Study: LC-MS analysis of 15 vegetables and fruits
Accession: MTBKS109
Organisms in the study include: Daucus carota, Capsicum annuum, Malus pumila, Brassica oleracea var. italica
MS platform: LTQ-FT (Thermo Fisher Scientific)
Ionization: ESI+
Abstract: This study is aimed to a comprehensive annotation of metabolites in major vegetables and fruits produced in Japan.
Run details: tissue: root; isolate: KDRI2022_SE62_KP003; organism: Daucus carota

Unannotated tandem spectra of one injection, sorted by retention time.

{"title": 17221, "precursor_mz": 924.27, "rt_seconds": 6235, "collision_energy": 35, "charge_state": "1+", "x": [877.46, 607.41, 733.59, 866.03, 335.26, 355.58, 561.29, 586.58, 650.52, 615.27, 439.42, 369.20, 636.62, 905.54, 763.35, 479.43, 606.41, 295.18, 704.80, 621.17, 793.81, 411.33, 339.92, 535.22, 850.43, 686.49, 685.44, 809.56, 661.31, 874.18, 675.37, 810.71, 906.58, 531.39, 777.07, 635.45], "rel_int": [10000, 9355, 9180, 7036, 6821, 6431, 5308, 5107, 4963, 4648, 4375, 4097, 4026, 3879, 3787, 3684, 3564, 3123, 2937, 2849, 2668, 2491, 2433, 2385, 2332, 2316, 2031, 1960, 1898, 1857, 1766, 1758, 1696, 1694, 1681, 1632]}

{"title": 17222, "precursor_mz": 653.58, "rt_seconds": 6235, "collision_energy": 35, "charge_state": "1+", "x": [635.42, 383.21, 401.13, 201.13, 604.10, 389.25, 299.23, 371.19, 373.09, 579.20, 333.36, 327.04, 369.37, 479.35, 355.34, 189.13, 406.47, 593.20, 344.86, 622.40, 467.27, 526.97, 218.77, 287.03, 589.62, 228.98, 621.31, 204.97, 590.59, 565.31, 425.14, 636.53, 246.85, 507.40, 495.21, 623.14], "rel_int": [10000, 6128, 4395, 2427, 2260, 2098, 1431, 1354, 1273, 1188, 1103, 1057, 1057, 994, 961, 889, 885, 814, 774, 770, 766, 762, 739, 734, 734, 726, 672, 661, 639, 624, 591, 576, 570, 515, 513, 509]}

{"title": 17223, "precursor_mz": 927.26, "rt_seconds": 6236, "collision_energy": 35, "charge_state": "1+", "x": [926.87, 908.79, 596.54, 606.37, 872.92, 882.97, 870.90, 868.17, 845.51, 274.86, 563.30, 858.30, 765.28, 780.78, 515.45, 551.39, 741.39, 386.22, 888.39, 794.50, 806.66, 433.47, 796.50, 893.51, 877.12, 338.38, 829.93, 415.11, 430.80, 657.30, 880.72, 649.63, 725.36, 653.18, 736.71, 638.69], "rel_int": [10000, 6265, 5215, 4536, 4153, 3452, 3149, 2971, 2827, 2688, 2445, 2445, 2391, 2332, 2279, 2274, 2163, 2097, 2039, 1949, 1943, 1798, 1700, 1691, 1676, 1650, 1647, 1630, 1588, 1567, 1566, 1509, 1505, 1449, 1444, 1390]}

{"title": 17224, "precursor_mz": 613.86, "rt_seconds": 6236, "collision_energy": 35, "x": [595.45, 596.38, 358.20, 550.32, 597.21, 355.05, 313.54, 539.22, 483.93, 577.50, 525.36, 564.18, 553.32, 546.34, 581.17, 613.85, 418.90, 407.61, 482.89, 465.35, 356.14, 568.45, 555.19, 331.42, 409.51, 426.50, 582.53, 570.89, 514.54, 307.26, 357.51, 295.39, 256.27, 569.37, 522.38, 567.70], "rel_int": [10000, 4082, 4026, 2966, 2494, 2272, 2069, 2059, 2025, 1982, 1906, 1853, 1774, 1769, 1713, 1703, 1504, 1456, 1392, 1315, 1312, 1302, 1283, 1261, 1242, 1229, 1213, 1152, 1119, 1072, 1063, 1027, 1022, 990, 989, 959]}

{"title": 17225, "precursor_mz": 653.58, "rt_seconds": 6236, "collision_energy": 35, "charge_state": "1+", "x": [636.34, 383.37, 384.33, 200.88, 587.43, 389.35, 605.24, 341.23, 313.27, 609.42, 229.08, 591.42, 187.00, 400.52, 371.32, 637.14, 419.11, 372.25, 217.20, 332.67, 451.32, 355.16, 369.12, 406.81, 435.19, 420.48, 215.04, 243.09, 202.19, 218.86, 385.26, 351.50, 233.06, 327.25, 493.27, 370.20], "rel_int": [10000, 8735, 6748, 3979, 3459, 2598, 2529, 2360, 2052, 2014, 1993, 1931, 1891, 1569, 1454, 1431, 1379, 1350, 1315, 1271, 1228, 1199, 1198, 1157, 1119, 1111, 1093, 1083, 1069, 1047, 1025, 1013, 998, 990, 960, 952]}

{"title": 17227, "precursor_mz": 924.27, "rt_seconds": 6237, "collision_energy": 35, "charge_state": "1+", "x": [905.94, 479.15, 377.22, 864.16, 503.39, 713.52, 704.58, 889.14, 648.53, 393.26, 375.13, 839.96, 491.36, 879.63, 611.24, 473.32, 833.19, 887.94, 738.79, 856.71, 610.34, 482.08, 651.60, 501.38, 887.29, 643.42, 756.34, 849.89, 356.90, 705.67, 599.32, 627.28, 745.66, 792.06, 895.91, 840.72], "rel_int": [10000, 6455, 5547, 4983, 4734, 4590, 4485, 4424, 4387, 4309, 4070, 4070, 4043, 3984, 3909, 3674, 3525, 3340, 3325, 3206, 3010, 2847, 2847, 2805, 2717, 2561, 2551, 2532, 2375, 2291, 2274, 2273, 2188, 2100, 2098, 2079]}

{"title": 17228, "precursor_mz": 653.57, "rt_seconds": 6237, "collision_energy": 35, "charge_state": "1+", "x": [383.25, 635.57, 634.81, 389.31, 373.10, 604.29, 401.17, 636.57, 201.13, 369.36, 579.22, 603.36, 313.36, 214.99, 621.09, 341.33, 319.20, 549.40, 323.23, 565.45, 355.24, 407.04, 377.00, 454.93, 257.19, 327.22, 381.27, 232.74, 431.30, 421.36, 217.23, 229.14, 521.51, 590.24, 405.47, 403.16], "rel_int": [10000, 7104, 2380, 2324, 1821, 1748, 1724, 1704, 1664, 1469, 1403, 1320, 1229, 1201, 1064, 1063, 1033, 975, 972, 927, 919, 908, 842, 807, 789, 785, 772, 753, 751, 724, 675, 673, 662, 640, 621, 618]}

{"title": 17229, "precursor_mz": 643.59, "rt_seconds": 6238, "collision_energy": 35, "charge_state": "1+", "x": [626.48, 595.23, 609.18, 336.52, 565.33, 327.07, 308.49, 354.90, 563.30, 586.17, 598.82, 577.58, 545.53, 559.11, 627.30, 399.43, 335.21, 503.34, 480.91, 357.08, 524.30, 561.14, 589.00, 590.77, 538.96, 505.41, 479.64, 570.84, 384.30, 309.21, 417.17, 472.89, 511.82, 517.47, 351.38, 551.31], "rel_int": [10000, 4473, 2888, 2700, 2439, 2401, 2355, 2196, 2139, 2070, 2007, 1848, 1788, 1759, 1547, 1537, 1504, 1472, 1375, 1364, 1344, 1327, 1284, 1227, 1205, 1169, 1168, 1135, 1120, 1119, 1096, 1088, 1082, 1080, 1074, 1064]}

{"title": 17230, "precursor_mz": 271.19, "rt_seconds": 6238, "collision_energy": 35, "x": [158.11, 253.13, 197.12, 229.10, 159.24, 215.07, 210.89, 168.98, 195.12, 226.53, 209.50, 122.99, 241.04, 227.15, 230.16, 254.81, 133.01, 85.03, 103.08, 171.09, 240.23, 211.91, 96.12, 189.13, 254.18, 175.36, 239.18, 243.43, 222.95, 156.20, 270.93, 161.23, 140.95, 95.32, 228.07, 112.88], "rel_int": [10000, 5562, 5557, 4436, 4275, 2822, 2817, 2744, 2465, 1866, 1865, 1538, 1531, 1432, 1423, 1406, 1400, 1368, 1204, 1199, 1155, 961, 931, 920, 893, 892, 850, 814, 814, 775, 735, 734, 695, 577, 576, 576]}

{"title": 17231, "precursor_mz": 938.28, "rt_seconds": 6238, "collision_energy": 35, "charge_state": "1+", "x": [919.58, 891.91, 920.84, 687.56, 418.11, 433.29, 568.54, 765.49, 656.73, 828.28, 835.33, 905.15, 669.47, 876.02, 449.18, 852.41, 461.55, 810.47, 647.27, 811.47, 300.35, 733.03, 435.20, 264.94, 724.37, 323.17, 605.03, 709.27, 877.26, 879.91, 431.08, 358.68, 729.39, 417.35, 767.90, 583.36], "rel_int": [10000, 7109, 5737, 4307, 3955, 3943, 3901, 3633, 3340, 2998, 2996, 2979, 2800, 2788, 2700, 2603, 2507, 2382, 2349, 2292, 2194, 2134, 2084, 2061, 2028, 2000, 1979, 1815, 1791, 1774, 1755, 1714, 1705, 1674, 1617, 1595]}

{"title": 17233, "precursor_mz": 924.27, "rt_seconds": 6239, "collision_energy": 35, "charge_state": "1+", "x": [907.70, 868.77, 337.32, 838.07, 719.19, 472.88, 872.61, 881.24, 890.37, 695.59, 402.16, 894.61, 863.68, 879.84, 460.45, 846.79, 667.50, 891.28, 876.49, 644.10, 881.90, 612.76, 607.38, 493.41, 734.66, 434.93, 805.48, 381.04, 579.36, 439.12, 793.26, 513.46, 858.31, 530.37, 851.60, 590.81], "rel_int": [10000, 8721, 4460, 3428, 3340, 3281, 3218, 3162, 3132, 2830, 2727, 2722, 2698, 2649, 2568, 2554, 2493, 2401, 2396, 2389, 2333, 2330, 2258, 2137, 2074, 2064, 1995, 1991, 1943, 1888, 1796, 1771, 1759, 1721, 1617, 1602]}

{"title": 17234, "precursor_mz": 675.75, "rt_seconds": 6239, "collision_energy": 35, "x": [657.52, 629.56, 615.72, 590.50, 489.05, 617.41, 601.47, 571.36, 615.08, 639.60, 608.41, 249.19, 573.79, 417.40, 295.32, 603.51, 626.18, 648.40, 587.46, 628.16, 613.40, 583.45, 427.14, 471.21, 323.34, 636.96, 585.42, 533.29, 451.29, 318.29, 503.65, 406.54, 237.97, 658.68, 389.37, 372.93], "rel_int": [10000, 2747, 2080, 2057, 1971, 1918, 1833, 1813, 1577, 1431, 1418, 1284, 1221, 1199, 1105, 1102, 1102, 1099, 1051, 958, 938, 894, 894, 890, 857, 834, 822, 802, 764, 739, 734, 725, 712, 709, 699, 680]}

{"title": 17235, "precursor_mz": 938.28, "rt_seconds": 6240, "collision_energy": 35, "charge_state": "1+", "x": [417.32, 919.61, 429.12, 355.15, 705.51, 665.27, 433.16, 535.13, 875.84, 569.39, 891.76, 418.46, 822.50, 543.39, 870.31, 513.28, 657.54, 753.82, 385.44, 890.24, 883.03, 685.55, 807.63, 415.17, 894.19, 821.00, 921.04, 319.32, 669.30, 463.54, 509.33, 601.59, 667.20, 643.24, 691.32, 745.79], "rel_int": [10000, 8726, 5776, 5620, 4541, 4233, 3552, 3298, 3025, 2993, 2981, 2800, 2585, 2406, 2318, 2297, 2258, 2209, 2185, 2170, 2023, 1935, 1903, 1859, 1639, 1515, 1438, 1410, 1399, 1393, 1392, 1348, 1344, 1322, 1321, 1293]}

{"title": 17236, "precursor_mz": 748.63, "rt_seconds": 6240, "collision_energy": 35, "x": [730.64, 731.56, 729.76, 717.48, 688.37, 690.56, 311.96, 660.39, 702.62, 287.22, 573.65, 448.51, 685.62, 658.87, 611.05, 496.13, 341.17, 712.74, 309.53, 310.36, 643.57, 590.32, 602.55, 663.59, 593.33, 363.55, 367.75, 691.57, 534.58, 522.32, 538.69, 699.43, 653.32, 560.05, 695.48, 476.03], "rel_int": [10000, 9526, 8955, 5566, 4644, 4133, 3127, 3035, 2729, 2466, 2372, 2247, 2197, 2189, 2183, 2151, 2148, 2115, 2059, 1997, 1953, 1901, 1759, 1737, 1699, 1610, 1606, 1558, 1554, 1528, 1525, 1486, 1465, 1464, 1433, 1405]}

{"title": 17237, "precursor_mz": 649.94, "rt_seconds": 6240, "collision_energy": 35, "x": [631.37, 632.73, 593.31, 211.12, 613.85, 519.22, 588.82, 617.50, 561.52, 603.35, 589.61, 417.45, 363.19, 423.16, 575.37, 537.23, 576.49, 424.58, 466.85, 325.24, 591.69, 403.34, 591.04, 489.40, 329.33, 587.36, 447.28, 545.80, 650.23, 612.66, 547.38, 632.05, 378.40, 369.33, 582.59, 339.15], "rel_int": [10000, 8599, 3965, 1902, 1722, 1720, 1499, 1461, 1444, 1373, 1313, 1260, 1192, 1168, 1143, 1130, 967, 963, 956, 950, 933, 909, 877, 834, 832, 778, 735, 717, 716, 706, 687, 681, 681, 662, 662, 652]}

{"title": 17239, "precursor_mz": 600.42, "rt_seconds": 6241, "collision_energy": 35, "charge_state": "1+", "x": [582.57, 508.32, 520.31, 352.26, 581.84, 507.39, 237.17, 564.36, 551.01, 221.14, 299.28, 583.54, 325.15, 209.19, 234.07, 490.42, 377.23, 365.35, 175.22, 384.40, 526.32, 313.33, 457.31, 303.30, 567.23, 298.35, 255.08, 544.62, 300.41, 500.47, 219.82, 463.50, 287.22, 502.45, 519.16, 379.41], "rel_int": [10000, 9053, 8003, 6562, 6421, 3816, 2666, 2393, 2344, 2186, 1812, 1697, 1339, 1331, 1316, 1198, 1153, 1140, 1118, 1066, 1042, 945, 938, 908, 895, 872, 865, 861, 856, 853, 849, 838, 827, 801, 801, 771]}

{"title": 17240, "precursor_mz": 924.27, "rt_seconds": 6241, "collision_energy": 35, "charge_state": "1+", "x": [867.40, 613.64, 736.17, 768.24, 453.23, 710.69, 837.94, 850.64, 806.65, 291.39, 460.85, 875.72, 794.60, 749.58, 906.63, 410.31, 750.66, 771.56, 833.76, 572.71, 531.22, 567.44, 609.74, 575.91, 678.29, 717.61, 582.57, 639.58, 769.10, 399.04, 855.62, 890.64, 286.91, 766.34, 773.74, 857.35], "rel_int": [10000, 8433, 6113, 5630, 5132, 4795, 4749, 4648, 4519, 4497, 4451, 4167, 4158, 4128, 4126, 4055, 3840, 3828, 3689, 3669, 3604, 3591, 3433, 3396, 3210, 2769, 2759, 2759, 2686, 2593, 2520, 2468, 2449, 2449, 2371, 2368]}

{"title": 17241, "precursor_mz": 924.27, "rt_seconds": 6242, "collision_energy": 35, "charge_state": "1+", "x": [907.53, 889.76, 517.52, 867.83, 839.74, 866.09, 794.35, 578.82, 575.26, 702.05, 619.45, 868.70, 567.66, 569.65, 816.25, 475.51, 726.84, 896.04, 565.02, 515.74, 692.86, 327.32, 807.26, 511.33, 749.85, 379.54, 826.80, 745.69, 719.74, 846.74, 858.58, 641.56, 337.03, 581.40, 489.35, 705.75], "rel_int": [10000, 9297, 7178, 6855, 5981, 5757, 5312, 5303, 5049, 4917, 4741, 4653, 4614, 4412, 4380, 4238, 4019, 3933, 3904, 3887, 3826, 3748, 3386, 3359, 3345, 3250, 2986, 2974, 2942, 2922, 2876, 2827, 2786, 2747, 2710, 2700]}

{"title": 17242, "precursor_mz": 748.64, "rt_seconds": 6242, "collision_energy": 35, "x": [730.85, 699.55, 717.38, 674.60, 688.50, 711.69, 713.82, 519.03, 712.64, 611.40, 687.77, 565.13, 681.39, 663.45, 691.10, 703.62, 621.68, 685.25, 639.65, 328.94, 686.00, 550.01, 653.01, 687.05, 589.40, 609.47, 729.96, 409.12, 597.38, 237.12, 439.32, 617.45, 643.15, 659.25, 669.26, 704.48], "rel_int": [10000, 6235, 4951, 4368, 4326, 3953, 3777, 3740, 3604, 2988, 2844, 2544, 2517, 2515, 2462, 2422, 2390, 2234, 2095, 1934, 1930, 1715, 1661, 1646, 1517, 1483, 1466, 1450, 1433, 1360, 1348, 1287, 1277, 1260, 1221, 1186]}

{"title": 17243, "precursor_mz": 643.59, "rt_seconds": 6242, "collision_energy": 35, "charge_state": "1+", "x": [627.36, 608.93, 626.31, 595.17, 577.17, 585.47, 570.26, 301.68, 643.92, 523.20, 247.00, 519.39, 327.05, 612.40, 581.56, 587.49, 336.34, 367.44, 601.49, 433.06, 586.58, 265.01, 194.84, 572.68, 547.46, 307.09, 571.49, 283.15, 445.92, 315.38, 227.04, 563.34, 321.42, 599.43, 420.83, 607.98], "rel_int": [10000, 9238, 6479, 6387, 6211, 4434, 3733, 3372, 3362, 3127, 2874, 2788, 2659, 2522, 2487, 2382, 2361, 2289, 2227, 2058, 1921, 1897, 1710, 1688, 1664, 1647, 1639, 1636, 1633, 1620, 1619, 1542, 1515, 1509, 1477, 1445]}

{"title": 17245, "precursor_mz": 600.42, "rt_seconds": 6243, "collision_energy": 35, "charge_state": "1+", "x": [582.51, 508.37, 520.25, 352.27, 581.72, 507.26, 220.98, 299.30, 237.24, 325.26, 564.48, 377.23, 569.35, 502.30, 286.15, 583.40, 585.44, 274.11, 416.34, 454.22, 391.54, 248.23, 303.18, 567.49, 261.10, 287.13, 364.41, 374.26, 281.15, 263.14, 247.07, 321.29, 505.36, 246.19, 195.07, 180.65], "rel_int": [10000, 9434, 6616, 6387, 4355, 3030, 2744, 2076, 1941, 1627, 1509, 1438, 1432, 1300, 1296, 1188, 1050, 980, 972, 956, 854, 817, 766, 752, 707, 701, 688, 683, 659, 640, 637, 626, 626, 589, 588, 568]}

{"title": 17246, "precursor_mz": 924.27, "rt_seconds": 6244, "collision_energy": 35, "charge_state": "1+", "x": [637.33, 907.72, 882.03, 809.84, 838.96, 532.65, 819.48, 844.39, 868.67, 837.59, 867.69, 635.76, 769.36, 822.71, 684.94, 321.13, 666.60, 578.49, 312.54, 599.90, 890.59, 679.32, 883.86, 523.32, 866.49, 443.15, 865.42, 723.64, 325.16, 797.85, 370.04, 361.43, 664.43, 366.31, 724.32, 619.57], "rel_int": [10000, 9688, 7725, 7109, 6992, 6250, 6167, 6064, 5522, 5034, 4878, 4546, 4353, 4001, 3823, 3818, 3789, 3743, 3733, 3618, 3535, 3518, 3391, 3364, 3359, 3291, 3228, 3113, 3018, 2915, 2837, 2769, 2666, 2576, 2411, 2076]}

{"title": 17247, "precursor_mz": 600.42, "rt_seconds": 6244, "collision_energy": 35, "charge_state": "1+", "x": [583.48, 509.47, 543.37, 353.20, 521.36, 541.48, 237.30, 555.26, 586.27, 552.17, 565.38, 437.57, 538.45, 557.21, 582.60, 283.13, 559.11, 325.12, 459.53, 471.56, 508.39, 417.47, 376.99, 446.56, 409.36, 274.67, 568.33, 300.18, 584.48, 287.26, 203.25, 566.79, 489.58, 369.32, 207.25, 189.01], "rel_int": [10000, 4954, 3743, 3730, 2837, 2391, 2170, 2063, 1968, 1957, 1942, 1768, 1740, 1726, 1588, 1494, 1479, 1290, 1191, 1180, 1150, 1034, 1016, 992, 974, 939, 934, 927, 911, 908, 903, 894, 842, 824, 822, 799]}

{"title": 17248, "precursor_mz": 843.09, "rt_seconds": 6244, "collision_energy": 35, "x": [807.49, 824.16, 825.25, 751.77, 782.60, 587.41, 518.53, 631.45, 688.52, 560.76, 799.75, 611.63, 791.31, 794.27, 784.42, 798.00, 492.39, 515.45, 693.35, 785.43, 621.13, 365.11, 826.62, 686.59, 680.49, 755.62, 723.29, 583.40, 799.06, 695.11, 595.39, 383.34, 421.41, 461.39, 726.25, 485.28], "rel_int": [10000, 7056, 5684, 4565, 4243, 4128, 3777, 3416, 3242, 3159, 3032, 2725, 2664, 2664, 2612, 2610, 2595, 2571, 2402, 2256, 2180, 2147, 2052, 2019, 1799, 1725, 1724, 1719, 1698, 1635, 1595, 1548, 1417, 1392, 1382, 1365]}

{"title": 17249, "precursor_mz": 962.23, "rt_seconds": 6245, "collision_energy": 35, "x": [887.16, 901.78, 943.47, 813.49, 840.01, 850.07, 725.23, 916.03, 699.49, 897.48, 854.93, 513.50, 707.74, 912.72, 295.94, 828.52, 731.61, 393.39, 439.27, 883.65, 690.62, 808.88, 666.88, 899.56, 486.39, 279.07, 945.59, 592.10, 885.80, 632.54, 673.41, 873.62, 917.87, 476.07, 944.26, 383.20], "rel_int": [10000, 7959, 6885, 5703, 5625, 5024, 4294, 3992, 3789, 3733, 3633, 3320, 3303, 3113, 3047, 2708, 2637, 2524, 2389, 2301, 2300, 2295, 2292, 2233, 2227, 2178, 2175, 2174, 2158, 2096, 2094, 2026, 2024, 1825, 1825, 1823]}

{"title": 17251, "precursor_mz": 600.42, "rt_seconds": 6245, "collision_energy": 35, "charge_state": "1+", "x": [582.40, 508.29, 520.36, 352.37, 377.23, 581.56, 507.27, 221.16, 325.35, 583.43, 247.97, 237.27, 351.76, 337.19, 360.15, 286.23, 564.43, 294.31, 489.64, 255.14, 533.37, 299.13, 572.13, 359.15, 463.31, 189.99, 540.47, 490.34, 537.47, 211.12, 454.32, 421.42, 233.22, 274.11, 263.22, 519.22], "rel_int": [10000, 6270, 6157, 3625, 2428, 2357, 2246, 2198, 2025, 1698, 1570, 1569, 1251, 1222, 1163, 1070, 1066, 1019, 1011, 1003, 1001, 892, 873, 834, 829, 827, 817, 801, 795, 781, 779, 766, 761, 745, 742, 740]}

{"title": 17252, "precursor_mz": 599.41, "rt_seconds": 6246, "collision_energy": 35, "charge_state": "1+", "x": [507.32, 581.33, 221.17, 563.53, 377.20, 567.24, 441.44, 391.43, 359.30, 281.29, 349.28, 520.16, 235.16, 355.15, 539.11, 233.24, 364.07, 489.37, 207.12, 241.01, 271.20, 493.47, 309.28, 541.40, 298.48, 177.07, 259.26, 531.18, 223.02, 401.33, 399.48, 335.19, 532.72, 225.13, 427.26, 226.94], "rel_int": [10000, 8530, 1506, 1355, 1296, 733, 688, 685, 674, 646, 635, 575, 572, 569, 555, 544, 523, 519, 494, 489, 486, 485, 476, 451, 450, 448, 445, 441, 438, 427, 427, 424, 417, 413, 406, 392]}

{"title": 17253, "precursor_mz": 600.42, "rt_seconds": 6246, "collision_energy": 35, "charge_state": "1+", "x": [583.42, 509.48, 543.50, 508.49, 555.35, 433.93, 565.42, 541.11, 527.09, 353.55, 299.50, 419.14, 287.30, 436.34, 339.19, 415.30, 557.86, 569.37, 521.21, 516.30, 319.36, 267.17, 357.21, 533.43, 388.51, 534.55, 455.49, 420.33, 427.75, 375.41, 393.40, 226.81, 471.19, 210.87, 511.17, 327.23], "rel_int": [10000, 8022, 5103, 4426, 4290, 3562, 3225, 2869, 2710, 2705, 2537, 2391, 2352, 2322, 2020, 2003, 1970, 1879, 1858, 1798, 1754, 1721, 1685, 1621, 1556, 1547, 1533, 1528, 1511, 1425, 1410, 1390, 1381, 1351, 1334, 1324]}

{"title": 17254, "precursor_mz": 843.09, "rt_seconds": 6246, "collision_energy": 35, "x": [824.52, 825.55, 731.35, 765.26, 770.90, 575.29, 628.49, 754.89, 695.29, 799.21, 806.68, 646.57, 460.83, 552.51, 756.41, 299.10, 620.59, 574.45, 641.65, 491.45, 785.99, 657.32, 373.98, 735.17, 679.39, 542.52, 494.30, 675.58, 414.96, 781.62, 768.44, 569.50, 782.47, 798.08, 712.13, 408.41], "rel_int": [10000, 8608, 6167, 5410, 3713, 3677, 3630, 3442, 3403, 3271, 3127, 2869, 2856, 2852, 2810, 2690, 2622, 2537, 2496, 2490, 2371, 2268, 2219, 2172, 2152, 2068, 2051, 1954, 1946, 1929, 1890, 1837, 1837, 1733, 1616, 1464]}

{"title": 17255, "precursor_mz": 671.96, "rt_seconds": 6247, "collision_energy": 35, "x": [653.47, 654.61, 583.51, 597.42, 609.13, 627.56, 640.25, 584.45, 572.21, 613.60, 489.16, 574.56, 625.64, 541.56, 606.25, 511.27, 612.60, 590.03, 516.41, 636.13, 419.19, 409.26, 608.00, 338.30, 519.41, 655.34, 478.27, 365.49, 624.81, 620.32, 313.16, 403.38, 373.23, 576.41, 397.30, 479.48], "rel_int": [10000, 2427, 1876, 1323, 1290, 1244, 1212, 1175, 1133, 1083, 945, 901, 894, 890, 861, 853, 849, 847, 793, 786, 775, 739, 735, 731, 698, 692, 647, 629, 620, 617, 616, 608, 602, 585, 573, 565]}

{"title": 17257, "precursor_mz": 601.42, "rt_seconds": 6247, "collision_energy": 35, "x": [583.31, 543.65, 509.29, 455.06, 397.14, 521.35, 529.32, 353.24, 339.25, 559.42, 566.88, 511.47, 457.44, 300.06, 483.77, 469.24, 570.03, 333.71, 321.80, 444.74, 582.35, 233.21, 538.38, 209.26, 325.38, 411.42, 555.45, 434.55, 501.90, 533.08, 327.28, 209.92, 367.20, 508.44, 352.32, 349.36], "rel_int": [10000, 4487, 4316, 3633, 3372, 2632, 2578, 2456, 2118, 1901, 1721, 1560, 1543, 1505, 1489, 1477, 1448, 1410, 1284, 1270, 1221, 1205, 1195, 1182, 1172, 1143, 1136, 1127, 1033, 1026, 1001, 999, 996, 992, 988, 975]}

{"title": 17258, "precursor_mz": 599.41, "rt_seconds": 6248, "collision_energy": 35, "x": [581.38, 507.27, 221.09, 550.11, 441.33, 582.33, 377.35, 493.29, 236.99, 359.38, 391.35, 423.47, 539.48, 235.33, 451.48, 563.23, 373.23, 567.17, 489.55, 286.27, 361.23, 209.18, 415.22, 261.06, 259.38, 525.26, 455.38, 263.20, 313.19, 207.06, 370.69, 353.17, 427.37, 543.00, 443.47, 306.50], "rel_int": [10000, 9707, 2683, 1423, 1385, 1234, 1005, 1000, 988, 839, 746, 745, 704, 687, 681, 648, 620, 615, 614, 594, 567, 567, 558, 556, 553, 550, 546, 529, 526, 514, 501, 500, 498, 493, 474, 470]}

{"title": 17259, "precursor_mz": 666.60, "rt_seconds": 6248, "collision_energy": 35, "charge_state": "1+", "x": [650.59, 587.19, 601.41, 605.23, 622.51, 310.42, 649.95, 619.40, 633.40, 651.74, 519.16, 603.84, 618.27, 578.07, 636.68, 631.99, 594.62, 423.15, 521.46, 417.43, 614.89, 559.41, 480.40, 347.26, 587.87, 289.50, 365.17, 593.71, 608.47, 585.48, 264.84, 336.30, 623.26, 209.02, 637.43, 493.24], "rel_int": [10000, 3765, 3672, 3555, 2891, 2617, 2573, 2296, 2242, 1686, 1649, 1610, 1589, 1515, 1151, 1113, 1103, 1052, 1030, 1028, 1027, 998, 960, 894, 836, 796, 789, 789, 770, 750, 722, 715, 709, 709, 701, 697]}

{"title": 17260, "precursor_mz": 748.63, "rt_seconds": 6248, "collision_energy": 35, "x": [730.75, 729.98, 688.47, 717.40, 663.53, 713.41, 691.89, 603.66, 681.54, 617.45, 365.02, 571.44, 309.15, 380.32, 699.88, 469.09, 520.76, 558.39, 666.92, 439.32, 695.27, 466.36, 593.30, 561.42, 305.11, 658.74, 712.64, 680.46, 275.30, 704.65, 716.24, 575.49, 587.33, 506.58, 549.66, 379.06], "rel_int": [10000, 4482, 4451, 3613, 3562, 2632, 2451, 2439, 1844, 1843, 1757, 1652, 1624, 1584, 1479, 1407, 1401, 1398, 1376, 1348, 1295, 1250, 1199, 1169, 1133, 1132, 1105, 1088, 979, 979, 975, 864, 846, 807, 786, 784]}

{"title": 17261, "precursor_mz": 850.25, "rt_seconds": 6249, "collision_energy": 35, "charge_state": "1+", "x": [789.40, 831.46, 832.70, 801.40, 537.69, 818.99, 563.52, 782.83, 307.33, 617.63, 636.33, 776.78, 353.33, 334.30, 800.58, 805.58, 429.14, 723.72, 577.44, 725.56, 660.48, 571.45, 405.45, 661.51, 775.39, 683.54, 635.43, 397.24, 692.23, 547.68, 398.32, 818.17, 791.55, 596.38, 503.59, 639.54], "rel_int": [10000, 8257, 5552, 5381, 5332, 5020, 5000, 4766, 4158, 4065, 3948, 3936, 3779, 3774, 3635, 3608, 3599, 3596, 3525, 3333, 3062, 2898, 2888, 2839, 2830, 2822, 2605, 2595, 2573, 2544, 2529, 2505, 2238, 2175, 2174, 2062]}

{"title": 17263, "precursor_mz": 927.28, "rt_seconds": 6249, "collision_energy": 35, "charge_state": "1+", "x": [585.53, 908.98, 365.09, 533.20, 909.95, 796.63, 615.62, 827.24, 605.59, 557.26, 867.74, 781.27, 601.27, 821.56, 879.84, 745.41, 536.55, 519.24, 819.19, 882.90, 697.48, 724.54, 729.67, 877.00, 642.07, 547.43, 806.52, 869.21, 696.07, 639.59, 883.78, 741.45, 481.57, 359.56, 670.50, 441.11], "rel_int": [10000, 7666, 7222, 6152, 4783, 4719, 4043, 3926, 3496, 3030, 2876, 2849, 2781, 2778, 2708, 2646, 2559, 2291, 2290, 2217, 2140, 2124, 2108, 2090, 2043, 2019, 2017, 1899, 1884, 1786, 1754, 1686, 1635, 1523, 1520, 1473]}

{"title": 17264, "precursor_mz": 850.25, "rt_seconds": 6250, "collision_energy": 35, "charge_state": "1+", "x": [832.39, 790.28, 769.41, 545.34, 805.28, 645.17, 637.16, 728.89, 745.42, 815.37, 784.07, 615.68, 765.66, 833.19, 776.45, 587.89, 773.58, 783.26, 787.67, 801.87, 814.37, 792.68, 751.83, 748.84, 695.69, 691.16, 804.35, 683.90, 618.14, 650.62, 416.48, 757.39, 383.27, 623.39, 562.28, 786.45], "rel_int": [10000, 4180, 4099, 3630, 3457, 3398, 3145, 2896, 2715, 2539, 2524, 2446, 2371, 2362, 2344, 2219, 2142, 2137, 1896, 1866, 1855, 1821, 1763, 1757, 1727, 1655, 1516, 1478, 1434, 1377, 1355, 1282, 1244, 1174, 1168, 1164]}

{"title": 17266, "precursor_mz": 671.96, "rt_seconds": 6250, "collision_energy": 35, "x": [653.42, 622.43, 654.31, 597.36, 539.35, 391.62, 611.48, 510.20, 377.13, 609.39, 586.49, 310.96, 284.96, 351.37, 315.11, 271.20, 293.21, 341.18, 419.62, 196.92, 489.28, 584.37, 481.02, 636.09, 335.48, 267.17, 608.31, 626.44, 262.97, 583.23, 279.31, 459.13, 445.22, 637.71, 193.28, 577.59], "rel_int": [10000, 2869, 1910, 1814, 1791, 1761, 1628, 1619, 1581, 1543, 1530, 1445, 1421, 1364, 1278, 1255, 1224, 1169, 1169, 1152, 1132, 1121, 1110, 1082, 1052, 996, 991, 983, 981, 912, 908, 885, 877, 861, 842, 829]}

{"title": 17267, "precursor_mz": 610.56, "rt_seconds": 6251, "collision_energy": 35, "x": [355.02, 592.33, 561.47, 593.31, 547.37, 565.34, 266.98, 543.21, 532.70, 281.09, 579.40, 578.66, 574.71, 510.12, 283.32, 525.30, 220.95, 576.64, 560.61, 594.26, 410.24, 443.39, 545.71, 531.62, 435.41, 415.94, 402.42, 496.28, 549.05, 452.79, 195.07, 564.42, 310.56, 249.02, 430.20, 204.90], "rel_int": [10000, 6479, 1708, 1484, 1333, 1261, 1243, 1013, 890, 825, 621, 586, 568, 544, 538, 526, 481, 471, 470, 447, 432, 360, 316, 312, 305, 291, 287, 283, 258, 255, 251, 247, 243, 237, 236, 227]}

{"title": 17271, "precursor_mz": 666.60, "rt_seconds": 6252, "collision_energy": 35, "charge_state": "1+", "x": [649.67, 604.14, 621.33, 401.03, 648.97, 618.38, 631.10, 382.27, 632.79, 607.38, 609.17, 372.40, 600.41, 311.30, 479.44, 535.40, 379.24, 635.68, 340.81, 595.14, 388.40, 593.31, 389.22, 439.04, 579.54, 463.40, 295.39, 610.62, 290.32, 623.30, 477.20, 536.31, 563.23, 553.73, 312.50, 636.53], "rel_int": [10000, 7100, 3535, 3325, 3274, 3259, 3198, 3137, 2625, 2600, 2537, 2469, 2330, 2295, 2277, 2159, 2050, 1975, 1943, 1926, 1901, 1826, 1810, 1763, 1754, 1705, 1646, 1490, 1471, 1462, 1360, 1236, 1176, 1168, 1134, 1122]}
